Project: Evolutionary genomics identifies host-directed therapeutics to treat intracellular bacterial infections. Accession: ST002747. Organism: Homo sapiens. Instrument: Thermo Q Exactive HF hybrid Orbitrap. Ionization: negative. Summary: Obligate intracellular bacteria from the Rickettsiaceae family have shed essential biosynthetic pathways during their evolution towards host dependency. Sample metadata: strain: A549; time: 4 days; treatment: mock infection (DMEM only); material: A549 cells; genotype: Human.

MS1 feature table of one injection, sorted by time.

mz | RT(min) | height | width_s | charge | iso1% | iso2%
226.9606 | 8.11 | 1.9e5 | 4 | - | - | -
509.2729 | 8.11 | 1.2e5 | 3 | - | - | -
130.9573 | 8.11 | 1.2e5 | 5 | - | - | -
154.9655 | 8.11 | 5.3e5 | 3 | - | - | -
135.0022 | 8.11 | 4.7e5 | 5 | - | - | -
195.0510 | 8.11 | 1.8e5 | 4 | - | - | -
187.9418 | 8.12 | 1.0e6 | 8 | - | - | -
374.0942 | 8.12 | 7.7e5 | 4 | 1 | 14 | -
447.1357 | 8.12 | 6.9e5 | 5 | - | - | -
196.0727 | 8.12 | 6.6e5 | 3 | 1 | 7 | -
229.9372 | 8.12 | 4.2e5 | 8 | - | - | -
232.9444 | 8.12 | 3.0e5 | 10 | - | - | -
230.1145 | 8.12 | 2.4e5 | 2 | - | - | -
274.1410 | 8.12 | 1.4e5 | 4 | - | - | -
172.9577 | 8.12 | 1.4e5 | 5 | - | - | -
180.8995 | 8.12 | 9.9e4 | 11 | - | - | -
244.1302 | 8.13 | 9.8e5 | 3 | 1 | 10 | -
164.9570 | 8.13 | 6.4e5 | 15 | - | - | -
215.0328 | 8.13 | 4.2e5 | 8 | 1 | 9 | 34
68.9957 | 8.13 | 3.0e5 | 24 | - | - | -
254.9264 | 8.13 | 2.3e5 | 9 | - | - | -
322.9138 | 8.13 | 2.2e5 | 5 | - | - | -
262.0866 | 8.13 | 2.2e5 | 3 | - | - | -
233.9359 | 8.13 | 1.7e5 | 7 | - | - | -
259.0129 | 8.13 | 1.1e5 | 3 | - | - | -
188.9416 | 8.13 | 1.1e5 | 7 | - | - | -
300.9320 | 8.13 | 1.0e5 | 6 | - | - | -
90.9874 | 8.14 | 2.4e5 | 2 | - | - | -
146.9659 | 8.14 | 2.3e5 | 6 | - | - | -
92.9280 | 8.14 | 1.7e5 | 9 | - | - | -
119.9469 | 8.14 | 1.5e5 | 6 | - | - | -
208.9345 | 8.14 | 1.5e5 | 4 | - | - | -
94.9251 | 8.14 | 1.2e5 | 9 | - | - | -
267.1463 | 8.14 | 1.7e5 | 4 | - | - | -
220.0075 | 8.14 | 1.2e5 | 5 | - | - | -
415.0350 | 8.16 | 1.3e5 | 3 | - | - | -
126.9050 | 8.16 | 8.2e5 | 10 | - | - | -
325.0654 | 8.16 | 7.5e5 | 3 | 1 | 11 | -
285.0729 | 8.16 | 5.7e5 | 2 | 1 | 14 | -
393.0531 | 8.16 | 1.9e5 | 3 | 1 | 15 | -
445.0246 | 8.16 | 1.6e5 | 2 | - | - | -
348.0883 | 8.16 | 9.9e4 | 2 | - | - | -
162.8391 | 8.17 | 5.6e5 | 5 | - | - | -
378.0978 | 8.17 | 4.1e5 | 2 | 1 | 12 | -
401.0604 | 8.17 | 3.0e5 | 2 | - | - | -
423.0425 | 8.17 | 1.8e5 | 3 | - | - | -
112.9883 | 8.17 | 1.2e5 | 3 | - | - | -
160.8420 | 8.18 | 6.1e5 | 6 | - | - | -
202.9974 | 8.18 | 2.7e5 | 3 | 1 | 6 | -
164.8360 | 8.18 | 2.0e5 | 4 | - | - | -
277.0863 | 8.18 | 1.5e5 | 3 | - | - | -
242.0783 | 8.18 | 1.1e5 | 3 | - | - | -
126.9050 | 8.19 | 7.6e5 | 1 | - | - | -
91.0188 | 8.20 | 2.0e5 | 3 | - | - | -
191.0496 | 8.21 | 2.5e5 | 3 | 1 | 10 | -
116.0465 | 8.21 | 1.2e5 | 2 | - | - | -
275.0541 | 8.21 | 7.3e5 | 3 | 1 | 8 | 30
112.9639 | 8.21 | 1.4e5 | 10 | - | - | -
126.9050 | 8.22 | 7.4e5 | 2 | - | - | -
90.9881 | 8.22 | 2.4e5 | 7 | - | - | -
263.0707 | 8.23 | 1.6e5 | 3 | - | - | -
248.0711 | 8.23 | 1.1e5 | 3 | - | - | -
244.1302 | 8.24 | 2.7e5 | 2 | 1 | 9 | -
316.1514 | 8.25 | 2.8e5 | 3 | 1 | 14 | -
173.0931 | 8.25 | 2.1e5 | 2 | - | - | -
203.0285 | 8.25 | 1.4e5 | 4 | - | - | -
238.0098 | 8.25 | 4.8e5 | 4 | 1 | 7 | -
176.0095 | 8.25 | 4.1e5 | 4 | - | - | -
254.0258 | 8.25 | 2.2e5 | 5 | - | - | -
305.9973 | 8.25 | 1.8e5 | 4 | - | - | -
178.0066 | 8.25 | 1.5e5 | 3 | - | - | -
259.0911 | 8.26 | 1.0e6 | 3 | 1 | 8 | -
430.1567 | 8.26 | 4.2e5 | 3 | 1 | 19 | -
216.0278 | 8.26 | 3.1e5 | 3 | - | - | -
258.9790 | 8.26 | 2.8e5 | 3 | 1 | 11 | -
327.0787 | 8.26 | 2.3e5 | 3 | - | - | -
74.0247 | 8.26 | 2.1e5 | 3 | - | - | -
418.1123 | 8.26 | 1.5e5 | 3 | - | - | -
127.0011 | 8.26 | 1.3e5 | 4 | - | - | -
289.0678 | 8.27 | 8.8e5 | 3 | 1 | 10 | -
374.0941 | 8.27 | 3.8e5 | 3 | 1 | 14 | -
445.1192 | 8.27 | 2.1e5 | 3 | 1 | 16 | -
308.1251 | 8.27 | 2.0e5 | 3 | - | - | -
129.0556 | 8.27 | 1.3e5 | 28 | - | - | -
271.0573 | 8.27 | 1.3e5 | 3 | - | - | -
193.0651 | 8.27 | 1.2e5 | 3 | - | - | -
311.0985 | 8.27 | 1.2e5 | 3 | - | - | -
409.0755 | 8.27 | 1.0e5 | 3 | - | - | -
78.9590 | 8.28 | 6.5e5 | 3 | - | - | -
357.1042 | 8.28 | 5.5e5 | 4 | 1 | 14 | 5
171.0774 | 8.28 | 4.2e5 | 3 | 1 | 7 | -
80.9749 | 8.28 | 3.3e5 | 49 | - | - | -
230.0434 | 8.28 | 1.6e5 | 3 | - | - | -
423.0911 | 8.28 | 2.5e5 | 3 | 1 | 17 | 52
252.0254 | 8.28 | 2.4e5 | 4 | - | - | -
267.0987 | 8.28 | 2.2e5 | 2 | 1 | 14 | -
138.9706 | 8.29 | 8.7e5 | 2 | - | - | -
94.9808 | 8.29 | 1.5e5 | 2 | - | - | -
126.9049 | 8.30 | 7.6e5 | 6 | - | - | -
185.0066 | 8.30 | 1.7e5 | 5 | - | - | -
182.9968 | 8.30 | 1.4e5 | 11 | - | - | -
208.9621 | 8.31 | 3.0e5 | 9 | - | - | -
230.9443 | 8.31 | 2.5e5 | 10 | - | - | -
168.9438 | 8.31 | 1.3e5 | 10 | - | - | -
222.9778 | 8.32 | 4.9e5 | 6 | - | - | -
251.9132 | 8.32 | 1.3e5 | 10 | - | - | -
492.1838 | 8.32 | 1.0e5 | 2 | - | - | -
221.0601 | 8.32 | 1.0e5 | 6 | - | - | -
159.0774 | 8.34 | 7.1e5 | 4 | 1 | 6 | -
309.1092 | 8.34 | 5.1e5 | 5 | 1 | 18 | -
210.9104 | 8.34 | 1.1e5 | 7 | - | - | -
421.1018 | 8.34 | 1.0e5 | 5 | 1 | 18 | -
360.0872 | 8.35 | 6.7e5 | 3 | 1 | 15 | 5
291.0271 | 8.35 | 1.1e5 | 4 | - | - | -
199.0159 | 8.35 | 1.0e5 | 4 | - | - | -
334.0716 | 8.36 | 1.9e5 | 3 | 1 | 15 | -
295.0935 | 8.37 | 6.3e5 | 3 | 1 | 13 | -
116.9285 | 8.37 | 6.1e5 | 9 | - | - | -
245.0213 | 8.37 | 2.0e5 | 4 | - | - | -
315.0963 | 8.37 | 1.8e5 | 3 | - | - | -
190.0179 | 8.37 | 3.9e5 | 5 | - | - | -
355.0753 | 8.37 | 2.8e5 | 4 | 1 | 13 | 13
275.0108 | 8.37 | 2.6e5 | 5 | - | - | -
302.0105 | 8.37 | 1.9e5 | 5 | - | - | -
302.1358 | 8.37 | 1.1e5 | 6 | - | - | -
296.9924 | 8.37 | 1.0e5 | 4 | - | - | -
143.0461 | 8.38 | 9.4e5 | 5 | 1 | 6 | -
78.9590 | 8.38 | 8.8e5 | 5 | - | - | -
289.0265 | 8.38 | 7.5e5 | 5 | 1 | 6 | -
178.9726 | 8.38 | 3.5e5 | 9 | - | - | -
236.0776 | 8.38 | 2.9e5 | 3 | 1 | 11 | -
112.0403 | 8.38 | 2.9e5 | 5 | - | - | -
90.9874 | 8.38 | 2.5e5 | 2 | - | - | -
240.0296 | 8.38 | 2.0e5 | 5 | - | - | -
271.9565 | 8.38 | 1.5e5 | 4 | - | - | -
147.0298 | 8.38 | 1.3e5 | 9 | - | - | -
298.9316 | 8.38 | 1.0e5 | 6 | - | - | -
115.0036 | 8.39 | 9.1e5 | 7 | - | - | -
219.9550 | 8.39 | 1.6e5 | 4 | - | - | -
233.9358 | 8.39 | 1.6e5 | 14 | - | - | -
112.9636 | 8.39 | 9.9e4 | 8 | - | - | -
61.9882 | 8.39 | 1.0e6 | 10 | - | - | -
305.0449 | 8.39 | 1.4e5 | 12 | - | - | -
359.1936 | 8.39 | 1.4e5 | 3 | - | - | -
192.0335 | 8.39 | 1.2e5 | 3 | - | - | -
246.9600 | 8.39 | 1.1e5 | 8 | - | - | -
215.0328 | 8.40 | 1.3e5 | 4 | - | - | -
113.0078 | 8.40 | 1.1e5 | 13 | - | - | -
245.1143 | 8.41 | 8.2e5 | 3 | 1 | 9 | -
233.9299 | 8.41 | 2.5e5 | 14 | - | - | -
267.0984 | 8.41 | 2.4e5 | 3 | - | - | -
135.0184 | 8.41 | 2.0e5 | 8 | - | - | -
409.0924 | 8.41 | 1.0e5 | 2 | - | - | -
187.9418 | 8.41 | 1.1e6 | 14 | - | - | -
232.9317 | 8.41 | 9.3e5 | 14 | - | - | -
445.1313 | 8.41 | 8.3e5 | 3 | 1 | 17 | 3
494.1283 | 8.41 | 4.5e5 | 3 | 1 | 18 | 93
229.9372 | 8.41 | 4.3e5 | 16 | - | - | -
132.9868 | 8.41 | 3.1e5 | 5 | - | - | -
211.0012 | 8.41 | 2.1e5 | 4 | - | - | -
99.9258 | 8.41 | 1.3e5 | 25 | - | - | -
248.0711 | 8.41 | 1.3e5 | 3 | - | - | -
188.9416 | 8.41 | 1.1e5 | 14 | - | - | -
516.1572 | 8.42 | 4.8e5 | 3 | 1 | 18 | -
480.1125 | 8.42 | 4.7e5 | 3 | 1 | 14 | -
221.9028 | 8.42 | 2.3e5 | 12 | - | - | -
133.0413 | 8.42 | 2.1e5 | 4 | - | - | -
382.1355 | 8.42 | 1.5e5 | 3 | 1 | 31 | -
186.9339 | 8.42 | 1.4e5 | 14 | - | - | -
548.0999 | 8.42 | 1.3e5 | 4 | - | - | -
244.1302 | 8.44 | 6.6e5 | 3 | 1 | 11 | -
241.0116 | 8.44 | 2.0e5 | 3 | - | - | -
377.0857 | 8.45 | 2.7e5 | 3 | 1 | 11 | 35
290.0882 | 8.45 | 2.0e5 | 4 | 1 | 15 | -
160.0615 | 8.45 | 1.8e5 | 3 | - | - | -
326.0648 | 8.45 | 1.5e5 | 2 | - | - | -
387.1148 | 8.45 | 2.5e5 | 3 | 1 | 15 | -
196.0285 | 8.45 | 2.4e5 | 2 | - | - | -
315.1675 | 8.46 | 1.0e5 | 2 | - | - | -
308.1252 | 8.47 | 2.8e5 | 3 | 1 | 16 | -
277.0696 | 8.48 | 2.9e5 | 4 | 1 | 12 | 32
241.0929 | 8.48 | 1.6e5 | 3 | - | - | -
321.0494 | 8.48 | 1.0e5 | 6 | - | - | -
243.0986 | 8.49 | 1.0e6 | 2 | 1 | 11 | -
189.0880 | 8.49 | 3.5e5 | 3 | 1 | 9 | -
91.0198 | 8.49 | 2.6e5 | 5 | - | - | -
216.9284 | 8.50 | 3.4e5 | 10 | - | - | -
232.9443 | 8.50 | 1.9e5 | 10 | - | - | -
248.9604 | 8.50 | 1.0e5 | 11 | - | - | -
284.9161 | 8.50 | 1.1e5 | 10 | - | - | -
154.9282 | 8.51 | 2.6e5 | 13 | - | - | -
162.8390 | 8.51 | 2.5e5 | 6 | - | - | -
160.8419 | 8.51 | 2.4e5 | 6 | - | - | -
243.0275 | 8.51 | 2.4e5 | 6 | - | - | -
167.0160 | 8.51 | 1.2e5 | 3 | - | - | -
336.8874 | 8.51 | 1.2e5 | 8 | - | - | -
193.0353 | 8.54 | 9.8e5 | 7 | 1 | 7 | -
240.0763 | 8.54 | 7.8e5 | 3 | 1 | 6 | 3
292.0478 | 8.54 | 5.0e5 | 3 | 1 | 7 | -
164.0386 | 8.54 | 4.2e5 | 3 | - | - | -
